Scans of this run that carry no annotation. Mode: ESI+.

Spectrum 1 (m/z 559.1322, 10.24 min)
559.129;999
528.727;12
519.675;14
515.183;16
513.803;13
509.939;12
499.178;15
497.197;25
493.812;13
452.503;12
447.806;14
446.491;13
441.137;14
425.375;12
423.143;14
412.801;14
406.843;13
392.029;12
373.104;72
372.124;24
357.076;13
355.213;14
325.863;16
321.801;22
309.894;13
290.032;12
287.029;22
286.819;21
285.029;13
278.928;17
266.172;19
230.963;14
225.049;19
223.171;14
223.060;11
117.960;15

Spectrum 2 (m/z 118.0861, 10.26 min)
118.086;999
94.944;111

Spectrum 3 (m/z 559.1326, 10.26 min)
559.133;999
556.393;142
553.182;95
543.223;108
541.729;103
534.094;116
519.344;103
516.211;125
515.207;185
512.419;134
504.435;121
498.186;108
497.186;237
486.195;99
461.185;112
448.359;90
444.809;90
441.174;138
436.825;99
425.105;121
422.826;99
421.191;95
378.823;99
374.087;90
371.107;108
369.109;112
362.992;194
356.071;129
341.236;125
300.904;116
287.012;125
256.979;112
252.971;138
225.957;95
128.957;95
102.056;116

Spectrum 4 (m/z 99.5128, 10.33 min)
98.010;137
97.011;999
87.003;98
74.937;73

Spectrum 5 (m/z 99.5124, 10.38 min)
97.008;999
88.090;165
87.985;247
78.965;229

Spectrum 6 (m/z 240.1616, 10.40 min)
235.156;182
234.257;55
227.148;120
226.270;105
226.151;829
226.080;65
225.923;92
223.202;62
218.151;52
218.071;62
217.141;607
216.079;65
210.997;68
208.245;68
208.144;123
174.938;80
174.905;80
172.029;55
171.019;62
167.023;469
166.816;108
156.997;49
156.887;68
151.147;62
150.016;62
149.011;999
131.086;43
131.049;46
131.003;620
130.970;74
114.986;71
111.113;65
100.988;92
99.119;80
95.082;117
83.088;188

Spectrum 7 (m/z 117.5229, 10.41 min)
76.933;999

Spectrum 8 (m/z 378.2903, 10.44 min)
378.292;999
360.321;17
360.235;22
359.312;58
359.243;196
359.123;21
342.303;38
342.238;44
341.310;110
341.238;236
333.172;21
324.094;18
323.224;39
267.264;41
254.164;34
253.024;18
245.152;24
223.047;54
195.033;19
155.029;20
151.005;15
149.013;27
141.158;15
137.876;21
137.129;16
131.000;62
123.117;21
121.035;19
114.135;16
114.027;17
111.116;24
109.104;31
109.089;16
95.089;20
85.103;30
81.069;26

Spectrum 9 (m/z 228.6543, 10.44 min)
222.157;557
216.144;500
214.064;799
213.051;999
205.983;257
200.978;571
186.955;586
185.049;485
176.045;357
175.040;328
149.012;442
147.041;457
146.936;328
145.956;457
143.961;400
131.005;442
118.932;300
117.980;300
108.043;385

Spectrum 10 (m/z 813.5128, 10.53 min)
813.513;999
811.485;36
747.663;28
746.718;33
745.466;24
732.664;32
717.972;24
708.578;40
701.412;26
688.093;28
680.698;28
676.407;31
675.414;26
652.449;27
641.657;24
613.468;24
612.469;28
591.694;31
572.226;32
535.285;80
519.283;40
509.224;27
506.770;28
477.291;38
360.111;23
318.017;24
311.193;28
299.114;23
260.205;31
245.145;31
243.087;29
241.211;57
204.988;37
201.080;24
183.102;26
93.071;23

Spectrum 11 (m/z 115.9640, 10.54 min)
115.964;999
74.935;39

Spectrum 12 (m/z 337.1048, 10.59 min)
337.105;999
312.015;72
311.877;87
310.989;102
310.844;45
299.167;83
289.814;106
268.014;90
266.850;87
263.770;128
252.868;79
225.001;75
191.035;60
167.987;106

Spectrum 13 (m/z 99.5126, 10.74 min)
98.000;250
97.010;999

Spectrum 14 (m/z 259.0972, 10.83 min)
253.896;345
235.934;399
235.894;617
234.938;781
234.895;399
231.103;890
231.060;980
229.047;799
227.071;581
226.060;291
219.066;327
218.034;272
217.042;381
213.052;363
212.916;345
205.048;999
201.050;599
193.912;345
189.051;472
188.076;454
184.051;254
181.091;436
181.061;436
180.020;345
177.018;454
173.057;363
153.074;472
134.095;399
131.084;508
121.029;363

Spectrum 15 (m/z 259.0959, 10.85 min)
259.099;999
256.893;90
254.909;54
252.955;112
251.907;74
246.116;93
243.068;99
243.046;58
235.894;48
234.936;80
234.904;64
233.884;93
230.052;74
229.038;83
217.050;109
216.923;61
214.898;83
214.062;80
205.050;125
202.022;70
201.059;93
198.922;96
198.066;61
193.048;58
192.909;86
189.053;128
178.059;51
177.052;58
175.039;67
152.083;67
149.045;64
145.063;67
135.973;112
134.037;93
128.060;96

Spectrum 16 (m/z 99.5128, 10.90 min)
98.006;232
97.028;500
97.009;999
88.005;492
87.985;362

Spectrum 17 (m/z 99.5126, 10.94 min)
98.007;239
97.011;999
88.005;908
79.000;190

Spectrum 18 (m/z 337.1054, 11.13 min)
331.865;58
311.895;133
310.869;65
299.321;206
298.310;999
295.240;76
289.871;54
281.036;65
266.243;69
223.819;54
212.121;76
81.068;115

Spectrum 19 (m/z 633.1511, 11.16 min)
633.150;999
631.449;22
630.040;26
618.514;32
616.611;22
598.409;24
569.648;23
566.667;20
537.970;35
490.052;19
488.268;19
449.105;25
448.121;34
447.112;31
374.082;22
373.102;30
372.098;47
372.052;18
371.092;28
360.034;20
358.074;26
357.056;37
356.063;33
355.070;44
345.123;21
338.111;20
301.059;31
285.009;32
277.180;18
275.206;19
233.966;21
223.066;21
217.007;27
191.001;17
190.903;22
167.028;19

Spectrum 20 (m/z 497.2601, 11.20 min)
479.307;238
377.260;150
338.142;184
337.147;315
335.251;142
335.151;999
332.159;430
281.094;181
265.078;169
257.101;138
243.055;138
237.132;127
227.035;146
225.040;384
221.082;138
219.170;142
218.990;123
203.013;131
194.989;142
189.006;277
183.057;242
174.988;138
168.987;173
167.018;158
163.988;123
155.003;138
153.997;223
143.008;123
140.984;353
135.118;204
127.039;311
115.041;154
111.047;188
97.032;265
85.027;207
81.069;211

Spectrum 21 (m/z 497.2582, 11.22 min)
461.289;161
416.740;181
339.141;143
338.152;254
337.142;213
336.153;321
335.264;389
335.155;999
333.156;315
332.160;199
309.115;123
279.087;102
261.220;298
243.932;96
243.049;219
243.017;123
231.044;169
227.067;114
225.040;280
207.020;105
189.005;596
188.974;126
185.012;143
181.025;114
177.166;120
174.990;111
171.008;108
169.022;155
167.001;102
157.018;117
140.983;123
115.036;111
101.024;120
97.030;172
91.035;129
85.029;304

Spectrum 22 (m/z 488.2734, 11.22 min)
488.273;999
486.423;21
419.091;21
391.233;25
362.203;25
349.665;37
349.159;69
349.104;19
337.247;18
337.202;27
336.189;63
335.260;32
335.186;325
323.060;17
318.186;34
318.161;17
317.181;159
316.011;21
291.126;17
289.126;19
268.049;18
261.028;25
240.925;20
219.017;18
191.238;32
181.190;21
159.115;20
135.115;29
133.103;18
131.087;21
109.034;23
98.977;17
97.067;20
95.084;19
85.029;27
81.056;23

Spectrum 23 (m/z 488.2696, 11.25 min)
488.275;999
485.328;44
477.948;68
468.658;63
462.756;50
450.860;55
427.367;47
424.308;52
422.760;97
394.731;81
391.056;99
377.757;60
368.731;63
337.259;44
335.194;97
329.395;63
319.190;97
317.178;225
316.679;55
308.902;68
289.130;89
255.037;58
251.128;78
243.206;63
231.208;71
229.141;47
177.008;65
174.973;52
167.075;55
161.132;60
159.046;58
140.012;78
127.038;76
111.023;92
81.069;63
80.948;86

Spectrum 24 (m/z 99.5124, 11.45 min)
97.010;999
89.003;512
88.005;787
76.936;512
75.936;337

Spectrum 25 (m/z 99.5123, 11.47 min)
99.513;999
97.009;967
88.007;445

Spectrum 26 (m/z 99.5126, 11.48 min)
97.029;200
97.009;999
89.948;184
81.059;154

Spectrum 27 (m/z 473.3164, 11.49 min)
473.319;999
471.734;58
449.007;58
439.359;50
419.791;50
418.260;92
417.258;552
417.203;47
413.720;50
400.396;63
391.428;60
384.775;58
375.722;81
363.892;52
362.198;222
361.197;819
361.154;112
344.806;55
337.105;52
330.816;44
325.834;42
306.132;52
305.129;528
302.828;76
296.086;60
284.814;102
261.240;55
250.072;131
249.065;664
240.093;50
225.950;99
197.141;102
189.162;81
164.892;55
162.904;65
90.975;65

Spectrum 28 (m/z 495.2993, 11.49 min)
495.305;999
475.391;103
469.750;48
450.899;55
447.726;64
430.721;35
428.993;74
428.725;96
413.742;129
408.703;51
392.838;122
387.734;39
368.686;84
343.797;106
328.787;58
324.804;61
319.280;45
308.829;42
287.074;48
256.866;61
251.074;90
208.908;74
90.976;71

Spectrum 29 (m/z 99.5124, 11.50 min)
97.010;999
96.008;115
88.024;108
87.999;150
78.999;146

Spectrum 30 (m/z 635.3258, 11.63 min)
635.324;999
608.328;19
608.269;17
607.292;21
591.286;17
564.297;16
563.315;27
563.269;17
562.291;42
561.289;117
561.247;34
552.668;17
546.675;15
535.273;43
534.252;15
533.264;47
517.258;18
505.209;16
504.248;16
489.259;17
469.684;16
462.234;16
461.233;57
460.226;19
459.229;17
448.225;15
447.218;30
446.206;18
445.197;44
433.232;38
432.190;15
432.153;21
419.223;29
405.230;16
399.378;15
302.191;15

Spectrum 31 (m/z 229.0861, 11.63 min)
229.082;999
213.055;176
211.075;121
201.042;86
186.980;66
186.074;82
183.088;78
181.976;78
175.037;144
171.032;51
169.052;90
163.969;172
157.024;78
156.051;90
155.069;105
153.081;90
147.096;86
145.951;121
129.977;82
129.071;74

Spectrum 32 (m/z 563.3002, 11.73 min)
563.300;999
560.319;68
559.507;35
555.031;49
538.724;41
538.284;57
536.282;121
535.423;52
535.276;129
506.253;72
491.260;50
489.262;36
486.919;36
486.268;49
473.228;42
470.740;39
462.246;64
461.232;68
448.214;57
447.219;91
436.259;42
435.254;90
435.221;53
434.239;90
433.206;66
433.192;58
419.225;66
394.795;41
377.763;41
374.819;39
309.326;47
299.036;47
294.985;47
184.891;42
152.047;50
90.977;52

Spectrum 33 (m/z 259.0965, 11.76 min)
259.093;999
256.895;87
255.908;57
243.111;76
243.064;138
241.067;62
240.095;79
235.892;57
233.896;57
231.980;38
230.894;57
230.049;60
229.051;310
228.894;81
223.879;46
219.874;65
216.038;71
206.052;114
205.050;76
203.071;81
202.022;76
201.139;46
184.053;81
177.048;54
172.073;92
161.055;68
145.082;46
142.065;54
122.124;68
117.950;79
116.057;73
115.059;57
90.978;111

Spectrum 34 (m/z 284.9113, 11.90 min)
283.284;69
281.879;91
279.907;718
279.846;69
269.921;78
263.876;65
261.895;999
261.852;112
258.878;65
256.891;203
253.902;95
247.916;65
243.875;134
243.129;65
241.893;91
238.879;251
235.893;78
234.893;121
233.904;316
230.871;121
228.895;290
226.252;78
220.875;125
218.887;78
216.929;69
216.884;186
215.886;203
212.882;61
210.884;87
206.884;61
199.847;69
160.013;147
154.991;99
142.939;112
116.971;182
113.061;117

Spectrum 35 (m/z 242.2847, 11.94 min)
242.287;999
226.897;58
224.099;83
223.206;40
201.973;76
201.044;69
199.107;83
198.086;58
189.050;155
162.898;40
162.021;115
159.062;47
156.082;76
145.065;76
131.055;119
116.056;87
107.967;76
85.101;76

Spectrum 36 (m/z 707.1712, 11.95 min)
707.168;999
705.599;51
705.552;51
704.205;47
703.444;56
703.407;43
683.981;41
666.206;43
664.076;41
635.461;41
604.637;41
577.536;47
534.833;39
462.370;51
401.851;51
373.105;60
372.108;49
369.795;45
364.791;39
355.062;95
301.066;39
291.230;39
287.010;47
285.007;89
283.017;45
269.988;39
268.975;47
266.953;41
227.045;72
226.028;41
225.054;37
223.067;64
214.955;56
172.032;43
117.094;152
87.043;43

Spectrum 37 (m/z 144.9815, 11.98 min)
144.983;999
135.968;52
133.966;117
131.955;92
123.957;133
122.966;46
121.966;870
117.982;151

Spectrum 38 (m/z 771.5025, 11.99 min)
771.503;999
769.696;36
769.482;41
768.475;41
756.945;43
747.015;48
745.329;50
737.206;43
676.689;33
649.375;46
648.628;33
640.297;65
639.314;36
635.400;33
599.378;33
581.319;33
556.635;53
554.736;33
525.710;45
520.303;38
510.486;67
493.273;72
489.171;40
372.809;40
340.842;31
314.284;50
263.237;36
249.185;36
195.004;91
194.973;34
192.911;33
188.063;33
184.078;70
182.871;55
131.084;34
123.098;43

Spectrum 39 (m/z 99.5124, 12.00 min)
99.512;999
97.513;126
97.010;709

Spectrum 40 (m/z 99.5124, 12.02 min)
97.010;999
89.002;253
88.003;607

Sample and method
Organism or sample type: Citrus sinensis
MS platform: maXis 4G
Preparation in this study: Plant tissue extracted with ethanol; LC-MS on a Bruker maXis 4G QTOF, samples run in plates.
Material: Leaf
Genotype: rootstock: Sour Orange
Health: Sick
Strain: Parson Brown
Hlb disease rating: 3
Title: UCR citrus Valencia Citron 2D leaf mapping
